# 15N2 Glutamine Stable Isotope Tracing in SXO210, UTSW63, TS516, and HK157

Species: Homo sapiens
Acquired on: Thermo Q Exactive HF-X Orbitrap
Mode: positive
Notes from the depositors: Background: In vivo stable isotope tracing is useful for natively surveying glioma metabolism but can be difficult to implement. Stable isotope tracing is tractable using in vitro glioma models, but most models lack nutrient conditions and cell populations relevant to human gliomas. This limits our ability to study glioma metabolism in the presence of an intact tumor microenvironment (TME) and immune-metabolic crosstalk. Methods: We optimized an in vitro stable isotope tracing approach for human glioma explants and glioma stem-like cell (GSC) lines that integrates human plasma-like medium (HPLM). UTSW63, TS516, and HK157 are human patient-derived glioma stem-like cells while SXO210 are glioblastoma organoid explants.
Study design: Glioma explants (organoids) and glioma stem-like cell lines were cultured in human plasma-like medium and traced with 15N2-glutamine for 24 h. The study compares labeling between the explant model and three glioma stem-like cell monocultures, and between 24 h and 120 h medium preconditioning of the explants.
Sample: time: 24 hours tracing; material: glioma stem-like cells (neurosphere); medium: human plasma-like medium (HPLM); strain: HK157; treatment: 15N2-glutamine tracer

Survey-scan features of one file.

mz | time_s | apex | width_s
391.101 | 524 | 4.0e4 | 5
519.099 | 524 | 4.0e4 | 8
281.029 | 524 | 3.3e4 | 8
133.061 | 524 | 3.1e4 | 14
524.020 | 524 | 3.0e4 | 7
389.972 | 524 | 3.0e4 | 12
72.081 | 524 | 3.0e4 | 24
344.013 | 524 | 2.9e4 | 10
206.066 | 524 | 2.8e4 | 10
267.005 | 524 | 2.4e4 | 6
324.001 | 524 | 2.2e4 | 6
346.009 | 526 | 3.1e5 | 10
383.115 | 526 | 1.5e5 | 6
496.029 | 526 | 9.8e4 | 9
452.015 | 526 | 5.6e4 | 7
231.040 | 526 | 5.5e4 | 6
307.026 | 526 | 4.8e4 | 12
599.092 | 526 | 4.5e4 | 8
403.013 | 526 | 4.1e4 | 5
263.061 | 526 | 4.1e4 | 6
258.109 | 526 | 3.7e4 | 15
277.061 | 526 | 3.4e4 | 15
558.033 | 526 | 2.5e4 | 5
209.059 | 527 | 2.4e5 | 12
480.056 | 527 | 1.8e5 | 10
541.082 | 527 | 8.9e4 | 6
290.084 | 527 | 8.4e4 | 9
204.134 | 527 | 8.2e4 | 13
122.056 | 527 | 7.7e4 | 57
344.981 | 527 | 6.4e4 | 7
268.102 | 527 | 6.4e4 | 15
247.015 | 527 | 6.2e4 | 8
655.085 | 527 | 5.8e4 | 6
243.037 | 527 | 5.6e4 | 23
284.171 | 527 | 5.5e4 | 6
502.038 | 527 | 5.0e4 | 9
193.095 | 527 | 4.7e4 | 6
367.991 | 527 | 4.5e4 | 10
398.996 | 527 | 4.1e4 | 9
539.993 | 527 | 2.9e4 | 8
